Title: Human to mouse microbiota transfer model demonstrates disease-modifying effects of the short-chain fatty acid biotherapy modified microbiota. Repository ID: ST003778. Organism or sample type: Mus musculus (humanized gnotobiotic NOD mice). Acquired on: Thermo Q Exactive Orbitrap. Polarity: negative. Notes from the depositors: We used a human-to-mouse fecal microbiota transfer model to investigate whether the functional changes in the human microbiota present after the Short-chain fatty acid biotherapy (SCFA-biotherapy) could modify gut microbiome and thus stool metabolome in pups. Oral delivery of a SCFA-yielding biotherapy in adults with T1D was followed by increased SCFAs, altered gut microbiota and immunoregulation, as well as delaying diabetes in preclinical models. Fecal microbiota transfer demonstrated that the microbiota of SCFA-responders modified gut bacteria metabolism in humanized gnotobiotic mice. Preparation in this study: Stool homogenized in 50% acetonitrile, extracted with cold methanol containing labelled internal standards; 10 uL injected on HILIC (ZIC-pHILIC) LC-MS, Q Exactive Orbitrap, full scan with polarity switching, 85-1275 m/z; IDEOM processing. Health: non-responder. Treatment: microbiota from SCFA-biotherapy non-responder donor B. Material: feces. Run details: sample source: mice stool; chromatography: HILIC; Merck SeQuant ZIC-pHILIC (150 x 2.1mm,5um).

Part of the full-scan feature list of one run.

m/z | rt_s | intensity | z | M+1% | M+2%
232.0823 | 771 | 1.7e6 | - | - | -
313.0563 | 771 | 8.8e5 | - | - | -
294.9032 | 771 | 6.5e5 | - | - | -
408.1502 | 771 | 3.4e5 | - | - | -
325.0781 | 771 | 3.2e5 | - | - | -
413.1299 | 771 | 2.8e5 | - | - | -
206.9496 | 772 | 1.7e6 | - | - | -
224.0673 | 772 | 4.4e5 | - | - | -
258.1820 | 773 | 1.1e6 | - | - | -
357.0770 | 773 | 3.3e5 | - | - | -
267.0966 | 773 | 3.2e5 | - | - | -
154.0144 | 774 | 1.0e6 | - | - | -
162.0770 | 774 | 8.1e5 | - | - | -
302.0875 | 774 | 7.6e5 | - | - | -
110.0246 | 774 | 3.8e5 | - | - | -
311.0771 | 774 | 3.8e5 | - | - | -
328.1021 | 774 | 3.4e5 | - | - | -
190.0719 | 775 | 1.7e6 | - | - | -
221.0454 | 775 | 4.4e5 | - | - | -
85.0292 | 775 | 3.6e5 | - | - | -
384.1150 | 776 | 3.9e5 | - | - | -
220.1188 | 777 | 2.0e6 | 1 | 13 | -
281.0659 | 777 | 8.2e5 | - | - | -
148.0767 | 777 | 5.7e5 | - | - | -
99.0450 | 777 | 4.1e5 | - | - | -
197.0677 | 777 | 2.8e5 | - | - | -
267.0719 | 778 | 2.7e6 | - | - | -
156.9429 | 778 | 1.0e6 | - | - | -
284.0444 | 778 | 1.0e6 | - | - | -
289.0693 | 778 | 8.7e5 | - | - | -
231.0984 | 778 | 6.7e5 | - | - | -
273.1208 | 778 | 6.3e5 | - | - | -
263.0966 | 778 | 4.9e5 | - | - | -
316.0877 | 778 | 3.0e5 | - | - | -
319.1149 | 778 | 3.0e5 | - | - | -
165.0671 | 778 | 2.8e5 | - | - | -
347.0960 | 778 | 2.7e5 | - | - | -
158.1184 | 779 | 1.7e6 | - | - | -
348.0812 | 779 | 7.2e5 | - | - | -
232.0934 | 779 | 5.8e5 | - | - | -
259.0934 | 779 | 5.7e5 | - | - | -
185.0123 | 779 | 4.0e5 | - | - | -
253.0928 | 780 | 2.3e6 | 1 | 12 | -
113.0355 | 780 | 1.7e6 | - | - | -
202.0830 | 780 | 5.1e5 | - | - | -
288.0817 | 780 | 5.0e5 | - | - | -
94.9804 | 781 | 2.0e6 | - | - | -
197.0453 | 781 | 1.9e6 | - | - | -
242.0409 | 781 | 1.4e6 | - | - | -
362.1830 | 781 | 1.2e6 | - | - | -
190.0936 | 781 | 1.0e6 | - | - | -
167.0445 | 781 | 8.5e5 | - | - | -
419.1406 | 781 | 8.0e5 | 1 | 28 | -
239.0768 | 781 | 7.1e5 | - | - | -
132.0664 | 781 | 6.3e5 | - | - | -
183.0278 | 781 | 4.7e5 | - | - | -
345.1089 | 781 | 4.2e5 | - | - | -
545.1706 | 781 | 3.6e5 | - | - | -
368.0978 | 781 | 3.5e5 | - | - | -
249.0227 | 781 | 2.8e5 | - | - | -
354.1415 | 781 | 2.7e5 | - | - | -
241.0347 | 781 | 2.7e5 | - | - | -
511.0845 | 781 | 7.3e5 | - | - | -
167.0207 | 781 | 6.7e5 | - | - | -
195.0386 | 781 | 3.2e5 | - | - | -
433.1551 | 781 | 2.8e5 | - | - | -
280.1038 | 782 | 1.7e6 | 1 | 14 | -
282.1090 | 782 | 1.7e6 | 1 | 14 | -
343.0310 | 782 | 9.0e5 | - | - | -
461.1503 | 782 | 3.5e5 | - | - | -
300.0719 | 782 | 3.4e5 | - | - | -
187.0223 | 783 | 5.9e5 | - | - | -
227.0030 | 783 | 3.2e5 | - | - | -
296.0863 | 784 | 1.1e6 | - | - | -
145.0616 | 784 | 8.4e5 | - | - | -
258.1086 | 784 | 7.8e5 | - | - | -
308.0124 | 784 | 6.5e5 | - | - | -
89.0240 | 784 | 5.6e5 | - | - | -
362.1090 | 784 | 3.0e5 | - | - | -
237.0403 | 785 | 2.5e6 | 1 | 13 | -
281.0877 | 785 | 1.9e6 | - | - | -
275.1080 | 785 | 7.6e5 | - | - | -
468.1719 | 785 | 7.0e5 | - | - | -
165.0185 | 785 | 3.9e5 | - | - | -
276.0547 | 785 | 3.7e5 | - | - | -
230.1144 | 785 | 3.7e5 | - | - | -
151.0610 | 785 | 3.3e5 | - | - | -
363.1861 | 785 | 2.7e5 | - | - | -
94.9804 | 787 | 1.8e6 | - | - | -
245.1140 | 787 | 1.4e6 | - | - | -
275.0758 | 787 | 8.5e5 | - | - | -
279.0722 | 787 | 3.9e5 | - | - | -
234.0615 | 787 | 3.7e5 | - | - | -
369.0819 | 787 | 3.4e5 | - | - | -
387.1517 | 787 | 2.9e5 | - | - | -
165.0635 | 788 | 4.6e5 | - | - | -
161.0564 | 788 | 3.1e5 | - | - | -
216.0510 | 789 | 2.2e6 | - | - | -
201.0400 | 789 | 1.4e6 | - | - | -
428.1424 | 789 | 1.2e6 | 1 | 28 | -
318.0671 | 789 | 4.1e5 | - | - | -
450.1256 | 789 | 3.7e5 | - | - | -
246.0440 | 789 | 3.5e5 | - | - | -
279.1346 | 789 | 3.0e5 | - | - | -
182.9966 | 790 | 1.4e6 | - | - | -
293.0451 | 790 | 3.7e5 | - | - | -
256.0591 | 790 | 3.7e5 | - | - | -
406.0739 | 791 | 3.3e5 | - | - | -
311.0987 | 791 | 5.2e5 | - | - | -
391.0725 | 791 | 2.9e5 | - | - | -
411.0575 | 792 | 6.1e5 | - | - | -
356.0588 | 792 | 3.6e5 | - | - | -
274.0933 | 792 | 3.3e5 | - | - | -
307.0665 | 792 | 3.3e5 | - | - | -
416.1780 | 792 | 2.9e5 | - | - | -
164.0388 | 793 | 9.3e5 | - | - | -
230.0667 | 794 | 1.5e6 | - | - | -
165.0258 | 794 | 4.2e5 | - | - | -
377.1079 | 794 | 4.2e5 | - | - | -
355.1507 | 794 | 3.9e5 | - | - | -
713.4719 | 794 | 3.7e5 | - | - | -
272.1726 | 794 | 3.2e5 | - | - | -
343.1027 | 795 | 5.2e5 | - | - | -
331.0801 | 795 | 4.3e5 | - | - | -
229.0350 | 795 | 3.6e5 | - | - | -
195.0760 | 796 | 2.9e5 | - | - | -
304.1034 | 797 | 2.2e6 | 1 | 12 | -
244.0459 | 797 | 1.2e6 | - | - | -
256.0937 | 797 | 1.1e6 | - | - | -
390.0784 | 797 | 8.3e5 | - | - | -
165.0549 | 797 | 6.8e5 | - | - | -
201.1242 | 797 | 3.9e5 | - | - | -
677.2126 | 797 | 3.8e5 | - | - | -
386.1300 | 797 | 3.0e5 | - | - | -
173.0929 | 798 | 1.2e6 | - | - | -
352.1249 | 798 | 4.9e5 | - | - | -
170.9966 | 798 | 4.7e5 | - | - | -
285.1091 | 798 | 3.7e5 | - | - | -
221.0123 | 799 | 4.3e5 | - | - | -
174.0770 | 800 | 1.3e6 | - | - | -
372.2244 | 800 | 8.3e5 | 1 | 18 | -
115.0035 | 800 | 7.1e5 | - | - | -
194.0324 | 800 | 5.2e5 | - | - | -
222.9147 | 800 | 3.9e5 | - | - | -
431.1749 | 800 | 3.0e5 | - | - | -
335.1226 | 801 | 5.8e5 | - | - | -
489.1456 | 801 | 4.5e5 | - | - | -
308.0987 | 802 | 1.7e6 | - | - | -
244.1664 | 802 | 5.6e5 | - | - | -
299.1362 | 802 | 4.6e5 | - | - | -
335.0781 | 802 | 3.3e5 | - | - | -
378.1663 | 802 | 3.2e5 | - | - | -
94.9804 | 802 | 2.0e6 | - | - | -
189.0767 | 802 | 8.7e5 | - | - | -
251.0561 | 802 | 7.5e5 | - | - | -
204.0705 | 802 | 3.1e5 | - | - | -
330.0808 | 802 | 3.0e5 | - | - | -
295.1033 | 803 | 2.2e6 | - | - | -
245.0776 | 803 | 1.1e6 | - | - | -
448.1079 | 803 | 7.6e5 | - | - | -
289.0918 | 803 | 5.0e5 | - | - | -
137.9865 | 803 | 3.3e5 | - | - | -
809.2548 | 803 | 3.0e5 | - | - | -
318.1306 | 804 | 1.4e6 | - | - | -
403.1456 | 804 | 3.0e5 | - | - | -
257.1140 | 805 | 2.1e6 | - | - | -
279.0961 | 805 | 3.6e5 | - | - | -
461.1881 | 806 | 5.6e5 | - | - | -
165.0664 | 806 | 3.4e5 | - | - | -
317.0846 | 806 | 2.8e5 | - | - | -
224.0562 | 807 | 1.9e6 | 1 | 18 | -
294.0840 | 807 | 1.7e6 | 1 | 15 | -
207.0297 | 807 | 1.4e6 | 1 | 10 | -
418.1463 | 807 | 1.1e6 | - | - | -
285.0840 | 807 | 3.2e5 | - | - | -
462.2368 | 807 | 3.0e5 | - | - | -
94.9804 | 808 | 2.0e6 | - | - | -
238.0718 | 808 | 1.2e6 | - | - | -
224.0199 | 808 | 4.2e5 | - | - | -
366.0458 | 808 | 2.8e5 | - | - | -
364.0489 | 809 | 5.5e5 | - | - | -
405.0480 | 809 | 4.2e5 | - | - | -
334.0771 | 810 | 1.6e6 | - | - | -
163.0246 | 810 | 1.3e6 | - | - | -
359.0750 | 810 | 5.5e5 | - | - | -
191.0669 | 811 | 4.6e5 | - | - | -
179.5669 | 811 | 2.9e5 | - | - | -
226.0718 | 812 | 6.0e5 | - | - | -
306.1058 | 812 | 5.1e5 | - | - | -
326.0866 | 812 | 2.9e5 | - | - | -
194.0821 | 812 | 2.9e5 | - | - | -
241.1304 | 812 | 1.8e6 | 1 | 13 | -
276.1279 | 812 | 6.0e5 | - | - | -
195.0079 | 812 | 4.6e5 | - | - | -
226.0832 | 812 | 4.0e5 | - | - | -
159.0661 | 812 | 3.3e5 | - | - | -
405.1509 | 812 | 2.9e5 | - | - | -
434.2246 | 812 | 2.8e5 | - | - | -
345.1414 | 813 | 6.9e5 | - | - | -
274.0562 | 813 | 5.9e5 | - | - | -
271.1297 | 813 | 5.3e5 | - | - | -
321.1678 | 813 | 3.0e5 | - | - | -
284.1250 | 814 | 2.9e6 | 1 | 13 | -
440.2548 | 814 | 2.3e6 | 1 | 34 | -
94.9805 | 814 | 2.1e6 | - | - | -
356.1584 | 814 | 4.0e5 | - | - | -
343.1506 | 815 | 3.0e5 | - | - | -
297.1064 | 816 | 5.5e5 | - | - | -
362.1329 | 816 | 3.7e5 | - | - | -
273.1455 | 816 | 3.1e5 | - | - | -
187.0610 | 817 | 6.8e5 | - | - | -
324.1308 | 817 | 6.1e5 | - | - | -
377.1188 | 817 | 3.7e5 | - | - | -
338.1093 | 817 | 2.9e5 | - | - | -
294.0084 | 818 | 5.7e5 | - | - | -
245.0929 | 818 | 5.4e5 | - | - | -
209.0454 | 818 | 4.9e5 | - | - | -
375.1388 | 818 | 3.5e5 | - | - | -
302.1357 | 819 | 1.3e6 | 1 | 16 | -
184.0726 | 819 | 3.5e5 | - | - | -
123.0756 | 820 | 2.0e6 | - | - | -
228.0365 | 820 | 1.9e6 | - | - | -
363.1665 | 820 | 1.3e6 | 1 | 23 | -
250.0448 | 820 | 8.2e5 | - | - | -
154.0181 | 820 | 5.3e5 | - | - | -
238.0831 | 820 | 4.8e5 | - | - | -
414.1399 | 820 | 4.8e5 | 1 | 39 | -
123.0450 | 820 | 4.1e5 | - | - | -
377.0940 | 820 | 2.9e5 | - | - | -
148.0614 | 820 | 2.9e5 | - | - | -
272.0262 | 820 | 2.7e5 | - | - | -
301.1044 | 821 | 1.2e6 | - | - | -
212.0562 | 821 | 1.0e6 | - | - | -
184.9925 | 821 | 3.9e5 | - | - | -
122.0570 | 821 | 2.8e5 | - | - | -
122.0815 | 821 | 2.7e5 | - | - | -
267.0506 | 821 | 2.7e5 | - | - | -
401.0716 | 822 | 3.1e5 | - | - | -
286.1056 | 823 | 7.2e5 | - | - | -
253.1191 | 823 | 6.5e5 | - | - | -
333.1306 | 823 | 5.4e5 | - | - | -
358.0553 | 823 | 4.2e5 | - | - | -
679.2281 | 823 | 3.7e5 | - | - | -
152.9861 | 823 | 3.4e5 | - | - | -
314.1002 | 823 | 2.7e5 | - | - | -
160.0613 | 823 | 6.9e5 | - | - | -
662.1012 | 823 | 5.5e5 | - | - | -
368.0375 | 823 | 5.1e5 | - | - | -
335.0559 | 823 | 3.2e5 | - | - | -
355.1133 | 824 | 1.0e6 | 1 | 16 | -
227.0560 | 824 | 4.6e5 | - | - | -
107.0487 | 824 | 4.1e5 | - | - | -
222.0194 | 824 | 3.9e5 | - | - | -
123.0693 | 824 | 3.4e5 | - | - | -
374.1566 | 825 | 1.0e6 | 1 | 22 | -
272.0889 | 825 | 8.0e5 | - | - | -
186.5746 | 825 | 4.3e5 | - | - | -
184.0003 | 825 | 3.9e5 | - | - | -
182.0444 | 825 | 3.7e5 | - | - | -
258.0612 | 826 | 1.2e6 | - | - | -
266.0277 | 826 | 6.4e5 | - | - | -
347.0591 | 826 | 5.5e5 | - | - | -
299.0406 | 826 | 4.5e5 | - | - | -
373.1605 | 827 | 4.3e5 | - | - | -
252.0509 | 827 | 3.0e5 | - | - | -
337.0719 | 827 | 2.8e5 | - | - | -
456.1726 | 827 | 2.8e5 | - | - | -
203.1034 | 828 | 7.8e5 | - | - | -
182.0569 | 828 | 6.0e5 | - | - | -
206.0666 | 828 | 3.7e5 | - | - | -
94.0296 | 828 | 2.9e5 | - | - | -
219.0872 | 828 | 2.8e5 | - | - | -
196.0249 | 829 | 7.5e5 | - | - | -
312.1202 | 829 | 5.2e5 | - | - | -
296.0761 | 830 | 8.7e5 | - | - | -
409.1342 | 830 | 4.0e5 | - | - | -
339.0928 | 831 | 1.1e6 | 1 | 18 | -
231.0983 | 831 | 8.7e5 | - | - | -
218.0778 | 831 | 4.8e5 | - | - | -
270.1093 | 833 | 1.8e6 | - | - | -
239.1147 | 833 | 1.4e6 | 1 | 12 | -
419.1664 | 833 | 7.7e5 | - | - | -
152.0352 | 833 | 3.7e5 | - | - | -
176.0441 | 833 | 3.2e5 | - | - | -
190.0719 | 833 | 5.5e5 | - | - | -
255.0702 | 834 | 2.0e6 | - | - | -
371.1573 | 834 | 6.3e5 | - | - | -
251.0961 | 834 | 4.1e5 | - | - | -
327.1165 | 834 | 3.5e5 | - | - | -
343.0610 | 834 | 3.4e5 | - | - | -
415.1742 | 835 | 6.9e5 | - | - | -
314.1347 | 835 | 4.9e5 | - | - | -
274.0810 | 835 | 4.6e5 | - | - | -
230.0127 | 835 | 3.7e5 | - | - | -
292.0906 | 835 | 2.9e5 | - | - | -
335.0919 | 835 | 2.9e5 | - | - | -
237.0613 | 836 | 1.0e6 | - | - | -
360.1416 | 836 | 8.3e5 | - | - | -
418.1935 | 836 | 3.9e5 | - | - | -
284.0384 | 837 | 4.4e5 | - | - | -
222.0773 | 838 | 2.8e5 | - | - | -
292.1042 | 839 | 4.7e5 | - | - | -
332.1103 | 840 | 2.8e5 | - | - | -
224.0674 | 841 | 1.0e6 | - | - | -
341.1336 | 841 | 4.6e5 | - | - | -
248.1137 | 841 | 4.5e5 | - | - | -
277.0556 | 841 | 2.7e5 | - | - | -
313.0564 | 842 | 6.0e5 | - | - | -
203.0560 | 842 | 4.9e5 | - | - | -
207.0329 | 842 | 3.5e5 | - | - | -
276.0486 | 842 | 3.3e5 | - | - | -
223.0247 | 842 | 3.2e5 | - | - | -
176.0562 | 843 | 1.2e6 | - | - | -
414.1988 | 843 | 5.6e5 | - | - | -
217.0479 | 843 | 3.0e5 | - | - | -
244.1662 | 843 | 2.7e5 | - | - | -
218.0668 | 843 | 2.9e6 | 1 | 8 | -
333.0279 | 843 | 7.2e5 | - | - | -
366.1397 | 843 | 2.8e5 | - | - | -
222.0982 | 844 | 9.9e5 | - | - | -
388.1840 | 844 | 5.3e5 | - | - | -
126.5298 | 844 | 5.2e5 | - | - | -
357.0823 | 844 | 4.2e5 | - | - | -
394.1247 | 844 | 3.5e5 | - | - | -
285.0283 | 844 | 3.4e5 | - | - | -
375.1528 | 844 | 2.8e5 | - | - | -
181.0716 | 845 | 2.9e6 | 1 | 8 | -
210.0772 | 845 | 4.4e5 | - | - | -
173.0453 | 846 | 6.7e5 | - | - | -
146.0610 | 846 | 6.1e5 | - | - | -
235.0459 | 846 | 5.1e5 | - | - | -
472.1583 | 847 | 7.8e5 | - | - | -
391.1349 | 847 | 4.1e5 | - | - | -
361.1384 | 847 | 2.7e5 | - | - | -
275.0885 | 849 | 1.3e6 | - | - | -
190.0508 | 849 | 8.4e5 | - | - | -
199.0610 | 849 | 4.7e5 | - | - | -
256.0715 | 849 | 2.9e5 | - | - | -
202.0831 | 850 | 4.0e5 | - | - | -
234.0980 | 850 | 2.7e5 | - | - | -
261.1090 | 851 | 7.7e5 | - | - | -
363.1409 | 851 | 3.1e5 | - | - | -
217.1189 | 851 | 2.9e5 | - | - | -
202.0355 | 852 | 2.1e6 | 1 | 9 | -
124.0401 | 852 | 1.3e6 | - | - | -
288.1210 | 852 | 8.7e5 | - | - | -
248.0772 | 852 | 8.0e5 | - | - | -
225.0493 | 852 | 4.5e5 | - | - | -
404.1307 | 852 | 3.0e5 | - | - | -
245.0663 | 853 | 8.5e5 | - | - | -
335.1459 | 853 | 5.8e5 | - | - | -
467.1394 | 853 | 5.5e5 | - | - | -
196.0535 | 853 | 4.0e5 | - | - | -
308.0774 | 853 | 3.3e5 | - | - | -
281.1253 | 853 | 1.5e6 | 1 | 17 | -
311.1224 | 853 | 7.0e5 | - | - | -
414.1620 | 853 | 2.7e5 | - | - | -
283.1047 | 854 | 3.2e5 | - | - | -
295.0923 | 855 | 9.0e5 | - | - | -
269.1139 | 855 | 6.7e5 | - | - | -
157.0140 | 855 | 5.8e5 | - | - | -
158.0457 | 855 | 3.7e5 | - | - | -
229.0022 | 855 | 2.9e5 | - | - | -
275.0542 | 855 | 2.8e5 | - | - | -
207.9919 | 856 | 8.5e5 | - | - | -
286.0918 | 856 | 8.1e5 | - | - | -
325.1149 | 856 | 4.3e5 | - | - | -
489.3023 | 857 | 4.7e5 | 1 | 34 | -
245.0429 | 857 | 3.4e5 | - | - | -
488.3079 | 858 | 4.1e5 | - | - | -
329.1028 | 858 | 3.6e5 | - | - | -
144.0664 | 859 | 8.7e5 | - | - | -
96.9696 | 860 | 1.5e6 | - | - | -
509.0929 | 860 | 5.3e5 | - | - | -
370.1358 | 860 | 3.2e5 | - | - | -
487.3050 | 861 | 1.4e6 | - | - | -
415.1705 | 861 | 1.1e6 | - | - | -
98.9667 | 861 | 5.9e5 | - | - | -
246.0612 | 861 | 5.4e5 | - | - | -
206.0569 | 862 | 1.3e6 | - | - | -
274.1280 | 862 | 6.9e5 | - | - | -
464.2146 | 862 | 3.7e5 | - | - | -
320.0438 | 862 | 3.7e5 | - | - | -
412.0911 | 862 | 3.5e5 | - | - | -
382.1981 | 862 | 3.2e5 | - | - | -
253.0932 | 863 | 6.7e5 | - | - | -
289.0694 | 863 | 6.4e5 | - | - | -
365.1064 | 863 | 4.9e5 | - | - | -
387.1518 | 863 | 4.5e5 | - | - | -
182.0569 | 863 | 4.3e5 | - | - | -
485.1497 | 863 | 4.2e5 | - | - | -
314.0549 | 863 | 4.1e5 | - | - | -
449.1293 | 863 | 4.0e5 | - | - | -
131.0459 | 864 | 5.0e5 | - | - | -
328.0891 | 864 | 3.8e5 | - | - | -
321.0950 | 864 | 3.7e5 | - | - | -
428.1663 | 864 | 3.2e5 | - | - | -
167.0347 | 864 | 2.9e5 | - | - | -
237.1242 | 864 | 3.1e5 | - | - | -
231.0620 | 865 | 5.3e5 | - | - | -
